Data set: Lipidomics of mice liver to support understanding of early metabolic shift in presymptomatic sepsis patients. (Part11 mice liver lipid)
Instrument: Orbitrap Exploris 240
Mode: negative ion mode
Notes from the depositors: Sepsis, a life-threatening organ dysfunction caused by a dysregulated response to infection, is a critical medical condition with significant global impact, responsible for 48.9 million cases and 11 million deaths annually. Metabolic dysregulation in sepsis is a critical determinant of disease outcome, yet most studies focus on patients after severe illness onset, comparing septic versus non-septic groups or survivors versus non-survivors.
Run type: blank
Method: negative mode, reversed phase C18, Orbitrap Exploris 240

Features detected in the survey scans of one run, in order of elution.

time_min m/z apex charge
15.89 507.294 2.6e4 -
15.90 520.839 3.5e4 -
15.90 422.897 2.8e4 -
15.90 808.835 2.8e4 -
15.92 653.815 3.7e4 -
15.92 928.766 3.0e4 -
15.92 793.803 3.0e4 -
15.92 788.777 3.0e4 -
15.93 807.627 3.1e4 -
15.93 718.788 2.6e4 -
15.93 248.952 2.5e4 -
15.93 529.868 2.4e4 -
15.94 762.769 2.6e4 -
15.95 286.922 3.3e4 -
15.95 321.904 2.6e4 -
15.96 734.829 5.7e4 -
15.96 489.214 2.6e4 -
15.97 789.789 2.9e4 -
15.97 392.856 2.6e4 -
15.99 694.783 2.7e4 -
16.01 840.786 3.7e4 -
16.01 340.203 3.1e4 -
16.02 254.957 2.6e4 -
16.04 208.977 2.8e4 -
16.05 778.812 3.3e4 -
16.05 824.741 3.2e4 -
16.06 571.869 3.2e4 -
16.06 673.833 3.2e4 -
16.06 550.858 2.9e4 -
16.06 611.833 2.8e4 -
16.06 543.875 2.8e4 -
16.06 478.390 2.7e4 -
16.06 815.795 2.4e4 -
16.06 461.116 2.4e4 -
16.07 920.713 3.2e4 -
16.07 492.109 2.8e4 -
16.07 342.947 2.7e4 -
16.07 369.903 2.6e4 -
16.07 596.840 2.6e4 -
16.07 756.821 2.5e4 -
16.08 605.845 2.8e4 -
16.09 590.823 2.7e4 -
16.11 696.861 3.4e4 -
16.11 856.763 2.6e4 -
16.11 249.905 2.5e4 -
16.12 354.909 4.9e4 -
16.12 390.893 3.9e4 -
16.12 651.874 3.7e4 -
16.12 618.845 2.9e4 -
16.12 493.853 2.9e4 -
16.12 840.787 2.7e4 -
16.12 740.779 2.6e4 -
16.12 359.874 2.5e4 -
16.12 729.179 2.5e4 -
16.13 340.203 2.5e4 -
16.13 764.847 2.4e4 -
16.15 710.823 4.3e4 -
16.15 830.758 2.7e4 -
16.15 757.834 2.6e4 -
16.16 648.852 3.5e4 -
16.16 688.833 3.2e4 -
16.16 945.651 2.6e4 -
16.16 838.786 2.5e4 -
16.16 637.833 2.4e4 -
16.17 920.712 3.3e4 -
16.17 428.845 2.7e4 -
16.18 518.823 3.3e4 -
16.19 521.913 3.3e4 -
16.19 870.803 3.2e4 -
16.19 227.494 2.6e4 -
16.19 797.737 2.6e4 -
16.19 571.869 2.6e4 -
16.20 552.857 3.3e4 -
16.20 793.723 3.3e4 -
16.20 848.735 3.2e4 -
16.20 799.819 3.1e4 -
16.20 537.858 3.0e4 -
16.20 298.156 2.6e4 -
16.20 658.812 2.4e4 -
16.21 563.835 3.3e4 -
16.21 528.852 2.7e4 -
16.21 782.761 2.5e4 -
16.22 780.745 5.4e4 -
16.22 216.846 2.5e4 -
16.22 380.863 2.5e4 -
16.23 550.857 3.0e4 -
16.23 803.832 2.7e4 -
16.23 278.908 2.7e4 -
16.24 264.934 3.9e4 -
16.24 789.789 3.0e4 -
16.24 232.932 2.9e4 -
16.24 866.796 2.7e4 -
16.25 584.814 3.0e4 -
16.25 934.785 2.8e4 -
16.25 682.819 2.6e4 -
16.27 724.803 5.5e4 -
16.27 596.840 3.2e4 -
16.27 355.158 2.4e4 -
16.28 529.147 2.8e4 -
16.29 242.898 3.3e4 -
16.29 762.770 3.0e4 -
16.29 569.847 2.6e4 -
16.30 774.804 3.5e4 -
16.30 750.805 3.2e4 -
16.30 390.893 2.5e4 -
16.30 628.796 2.5e4 -
16.31 694.785 4.3e4 -
16.31 850.819 3.2e4 -
16.31 679.819 2.9e4 -
16.31 653.816 2.8e4 -
16.31 272.959 2.6e4 -
16.31 460.105 2.6e4 -
16.31 546.909 2.5e4 -
16.33 614.831 3.3e4 -
16.33 239.950 2.9e4 -
16.33 347.020 2.7e4 -
16.33 222.028 2.5e4 -
16.33 764.847 2.5e4 -
16.35 392.856 2.9e4 -
16.35 856.764 2.7e4 -
16.35 664.827 2.7e4 -
16.35 298.156 2.4e4 -
16.36 802.817 3.9e4 -
16.36 945.651 3.4e4 -
16.36 928.765 2.9e4 -
16.37 506.861 4.9e4 -
16.37 788.778 4.0e4 -
16.37 866.793 3.6e4 -
16.37 274.960 3.1e4 -
16.37 799.820 2.6e4 -
16.38 605.845 2.8e4 -
16.38 362.873 2.5e4 -
16.40 278.908 2.6e4 -
16.41 838.785 5.1e4 -
16.41 793.803 4.0e4 -
16.41 689.848 3.3e4 -
16.41 381.868 2.9e4 -
16.41 728.812 2.5e4 -
16.41 686.833 2.5e4 -
16.42 630.811 5.2e4 -
16.42 257.919 4.2e4 -
16.42 906.773 3.6e4 -
16.42 428.845 3.1e4 -
16.42 516.826 2.6e4 -
16.42 484.868 2.5e4 -
16.43 696.862 3.3e4 -
16.44 725.815 4.6e4 -
16.44 589.841 4.5e4 -
16.44 363.942 4.4e4 -
16.44 571.869 2.9e4 -
16.44 507.294 2.9e4 -
16.44 729.828 2.4e4 -
16.46 322.904 5.4e4 -
16.46 646.788 2.8e4 -
16.48 593.122 3.4e4 -
16.48 808.776 3.1e4 -
16.48 431.929 2.8e4 -
16.49 410.935 3.9e4 -
16.51 688.770 2.7e4 -
16.51 922.816 2.5e4 -
16.52 706.814 3.6e4 -
16.52 322.893 3.3e4 -
16.52 430.860 2.8e4 -
16.52 902.759 2.8e4 -
16.53 741.861 3.0e4 -
16.53 321.904 2.6e4 -
16.54 848.813 3.3e4 -
16.54 303.939 3.1e4 -
16.54 938.790 2.9e4 -
16.54 248.900 2.6e4 -
16.55 589.901 3.4e4 -
16.58 390.879 2.5e4 -
16.59 788.777 3.4e4 -
16.61 860.777 3.9e4 -
16.61 770.798 3.6e4 -
16.61 721.803 3.3e4 -
16.61 381.868 3.3e4 -
16.61 245.893 3.1e4 -
16.61 550.857 2.9e4 -
16.61 219.950 2.7e4 -
16.61 699.809 2.5e4 -
16.61 628.795 2.5e4 -
16.62 659.826 3.1e4 -
16.63 543.846 3.6e4 -
16.63 870.804 3.4e4 -
16.63 520.838 2.8e4 -
16.63 614.832 2.6e4 -
16.63 722.787 2.6e4 -
16.65 782.760 3.7e4 1
16.65 507.294 2.9e4 -
16.65 768.783 2.5e4 -
16.66 588.827 5.6e4 -
16.66 789.789 3.5e4 -
16.66 762.771 2.6e4 -
16.67 655.815 3.6e4 -
16.67 360.857 3.3e4 -
16.67 596.840 3.2e4 -
16.67 396.891 3.0e4 -
16.67 492.821 3.0e4 -
16.67 618.845 3.0e4 -
16.67 239.949 2.8e4 -
16.68 227.967 3.2e4 -
16.69 922.817 2.9e4 -
16.70 656.814 4.8e4 -
16.70 945.651 3.8e4 -
16.70 307.923 2.9e4 -
16.70 615.843 2.8e4 -
16.71 834.772 3.9e4 -
16.71 725.815 3.6e4 -
16.71 809.849 2.8e4 -
16.71 239.067 2.6e4 -
16.74 803.831 3.2e4 -
16.74 608.331 2.7e4 -
16.74 369.903 2.5e4 -
16.74 495.848 2.4e4 -
16.75 838.786 3.4e4 -
16.75 689.849 3.3e4 -
16.75 614.831 3.1e4 -
16.75 394.175 2.9e4 -
16.75 294.885 2.6e4 -
16.75 469.870 2.6e4 -
16.76 383.865 3.7e4 -
16.77 850.753 2.5e4 -
16.78 861.789 3.2e4 -
16.79 566.835 3.2e4 -
16.79 543.874 2.9e4 -
16.79 856.764 2.6e4 -
16.79 250.965 2.5e4 -
16.80 743.139 3.1e4 -
16.80 407.899 2.7e4 -
16.80 478.943 2.7e4 -
16.81 494.836 4.8e4 -
16.81 535.289 3.9e4 -
16.81 628.795 3.6e4 -
16.81 575.863 3.5e4 -
16.81 340.203 3.5e4 -
16.81 928.768 3.0e4 -
16.81 350.928 2.8e4 -
16.82 774.800 4.9e4 -
16.82 438.874 4.4e4 -
16.82 543.224 3.4e4 -
16.82 217.866 3.2e4 -
16.82 778.811 3.2e4 -
16.82 309.174 3.1e4 -
16.82 209.080 2.9e4 -
16.82 204.974 2.9e4 -
16.82 770.796 2.8e4 -
16.82 428.845 2.8e4 -
16.82 988.700 2.6e4 -
16.82 550.857 2.5e4 -
16.82 422.230 2.5e4 -
16.84 844.801 5.7e4 -
16.84 449.312 4.9e4 -
16.84 632.807 4.7e4 -
16.84 311.944 4.6e4 -
16.84 782.759 3.7e4 -
16.84 609.558 3.6e4 -
16.84 356.923 3.0e4 -
16.84 597.856 2.5e4 -
16.85 200.940 4.5e4 -
16.85 735.844 4.4e4 -
16.85 696.784 3.2e4 -
16.85 682.821 3.2e4 -
16.85 271.921 2.9e4 -
16.85 359.875 2.9e4 -
16.85 271.228 2.5e4 -
16.85 597.133 2.5e4 -
16.86 344.135 4.9e4 -
16.86 764.770 3.5e4 -
16.86 218.934 3.3e4 -
16.86 494.106 3.2e4 -
16.86 298.156 2.7e4 -
16.87 512.167 3.7e4 -
16.87 860.777 3.5e4 -
16.87 227.496 3.2e4 -
16.87 750.806 3.1e4 -
16.87 239.950 2.9e4 -
16.87 272.959 2.7e4 -
16.87 729.180 2.5e4 -
16.88 593.122 4.5e4 -
16.88 584.815 3.8e4 -
16.88 757.834 2.9e4 -
16.88 770.865 2.8e4 -
16.88 219.950 2.6e4 -
16.89 698.798 5.5e4 -
16.89 710.824 4.6e4 -
16.89 528.852 4.0e4 -
16.89 647.798 3.6e4 -
16.89 591.839 2.7e4 -
16.91 379.931 5.3e4 -
16.91 788.777 3.5e4 -
16.91 715.788 3.0e4 -
16.91 803.831 2.9e4 -
16.91 615.843 2.8e4 -
16.91 418.915 2.8e4 -
16.91 586.811 2.6e4 -
16.95 793.802 3.2e4 -
16.95 692.849 2.9e4 -
16.95 529.869 2.9e4 -
16.95 546.909 2.5e4 -
16.96 768.782 3.1e4 -
16.96 760.836 2.6e4 -
16.96 654.799 2.4e4 -
16.97 390.879 2.9e4 -
16.97 673.834 2.6e4 -
16.97 422.896 2.5e4 -
16.97 846.800 2.5e4 -
16.98 355.158 2.6e4 -
16.98 608.331 2.6e4 -
16.99 774.800 3.5e4 -
17.00 854.830 5.8e4 -
17.00 496.833 4.3e4 -
17.00 492.821 3.9e4 -
17.00 719.861 3.8e4 -
17.00 342.969 3.7e4 -
17.00 871.818 3.0e4 -
17.00 429.859 2.9e4 -
17.01 642.836 5.9e4 -
17.01 679.818 3.4e4 -
17.01 558.871 3.0e4 -
17.01 511.885 2.6e4 -
17.01 484.869 2.6e4 -
17.01 205.988 2.5e4 -
17.02 478.922 4.1e4 -
17.02 678.804 3.2e4 -
17.02 478.390 2.9e4 -
17.02 443.897 2.7e4 -
17.03 504.135 3.7e4 -
17.03 722.790 3.6e4 -
17.03 587.827 3.0e4 -
17.03 988.700 2.9e4 -
17.03 575.863 2.9e4 -
17.03 726.798 2.4e4 -
17.04 746.792 2.9e4 -
17.04 922.817 2.7e4 -
17.05 834.772 4.0e4 -
17.05 918.806 2.9e4 -
17.05 803.832 2.8e4 -
17.05 227.967 2.7e4 -
17.05 565.281 2.6e4 -
17.05 631.822 2.5e4 -
17.05 537.859 2.5e4 -
17.07 764.768 3.3e4 -
17.07 860.848 3.0e4 -
17.07 244.888 2.9e4 -
17.07 356.923 2.6e4 -
17.08 234.912 3.9e4 -
17.08 664.827 3.4e4 -
17.08 546.908 3.0e4 -
17.09 700.795 4.2e4 -
17.09 921.713 3.4e4 -
17.09 857.777 3.2e4 -
17.10 295.955 3.6e4 -
17.11 657.828 4.7e4 -
17.11 579.873 3.2e4 -
17.11 673.834 2.7e4 -
17.11 620.845 2.7e4 -
17.12 628.796 3.6e4 -
17.13 271.007 3.8e4 -
17.13 307.922 3.1e4 -
17.13 980.775 2.8e4 -
17.13 245.893 2.8e4 -
17.13 605.844 2.7e4 -
17.14 643.850 3.8e4 -
17.14 614.831 2.5e4 -
17.15 782.760 2.6e4 -
17.16 725.815 3.3e4 -
17.16 637.834 2.8e4 -
17.17 586.812 2.9e4 -
17.17 688.831 2.5e4 -
17.19 426.848 4.4e4 -
17.19 710.824 4.2e4 -
17.19 337.205 3.0e4 -
17.19 647.798 2.5e4 -
17.21 556.874 5.3e4 -
17.21 511.886 2.9e4 -
17.21 778.813 2.9e4 -
17.21 209.079 2.5e4 -
17.21 244.888 2.5e4 -
17.22 716.841 4.1e4 -
17.22 802.817 3.9e4 -
17.22 928.763 3.7e4 -
17.22 565.282 3.0e4 -
17.22 902.758 2.5e4 -
17.22 355.158 2.5e4 -
17.22 756.822 2.4e4 -
17.23 574.849 5.4e4 -
17.23 620.844 4.0e4 -
17.23 860.776 3.5e4 -
17.23 655.814 3.2e4 -
17.23 227.494 3.2e4 -
17.23 908.777 2.9e4 -
17.23 697.815 2.9e4 -
17.23 422.230 2.7e4 -
17.23 427.862 2.7e4 -
17.23 773.808 2.6e4 -
17.23 356.846 2.6e4 -
17.24 700.795 3.2e4 -
17.24 512.167 2.8e4 -
17.24 340.899 2.7e4 -
